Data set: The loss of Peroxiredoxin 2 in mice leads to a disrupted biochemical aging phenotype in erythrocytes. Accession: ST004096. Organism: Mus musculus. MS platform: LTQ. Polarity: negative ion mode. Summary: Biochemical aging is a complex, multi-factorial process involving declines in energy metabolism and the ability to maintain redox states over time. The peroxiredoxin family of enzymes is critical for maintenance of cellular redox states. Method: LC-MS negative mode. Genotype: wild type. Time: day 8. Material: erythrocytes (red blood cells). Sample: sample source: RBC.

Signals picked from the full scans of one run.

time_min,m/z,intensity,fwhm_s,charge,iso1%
3.13,488.7,1.5e4,3,1,19
3.16,462.2,1.4e4,2,1,26
3.38,252.1,1.3e4,2,-,-
3.38,106.5,1.9e4,9,-,-
4.06,158.3,3.5e6,2,1,9
4.06,204.1,2.6e4,2,1,22
4.07,157.5,5.8e5,2,-,-
4.07,156.4,4.0e4,3,-,-
4.11,143.2,5.5e4,3,1,18
4.30,106.4,2.9e4,37,-,-
4.39,228.9,3.1e4,4,1,11
4.57,106.4,2.4e4,7,-,-
4.61,157.2,8.4e4,2,-,-
4.61,211.1,1.6e4,3,-,-
4.66,293.1,2.2e5,2,1,21
4.70,243.2,2.9e5,2,1,14
4.76,305.1,3.9e4,2,1,20
4.81,424.8,4.0e4,2,-,-
4.81,362.9,1.8e4,3,-,-
4.82,311.2,1.7e4,2,-,-
4.85,299.3,2.2e4,2,1,17
4.85,313.1,6.5e4,2,1,17
4.93,190.3,5.9e6,2,1,11
4.93,189.6,1.6e6,2,-,-
4.93,188.5,1.9e5,2,-,-
4.93,236.1,3.6e4,2,1,16
4.93,381.0,3.3e4,2,-,-
4.93,250.3,1.6e4,2,-,-
4.94,145.0,5.3e4,130,-,-
4.94,257.2,2.1e4,2,1,18
4.94,187.5,1.9e4,2,-,-
4.94,250.8,1.9e4,5,-,-
4.94,381.3,1.4e4,3,-,-
4.96,171.2,5.5e4,3,-,-
4.96,297.3,1.6e4,2,-,-
5.01,645.0,2.0e4,2,1,31
5.01,339.2,1.9e4,2,1,20
5.02,474.7,5.9e4,2,1,7
5.02,412.9,2.6e4,2,1,10
5.02,277.2,1.7e4,2,-,-
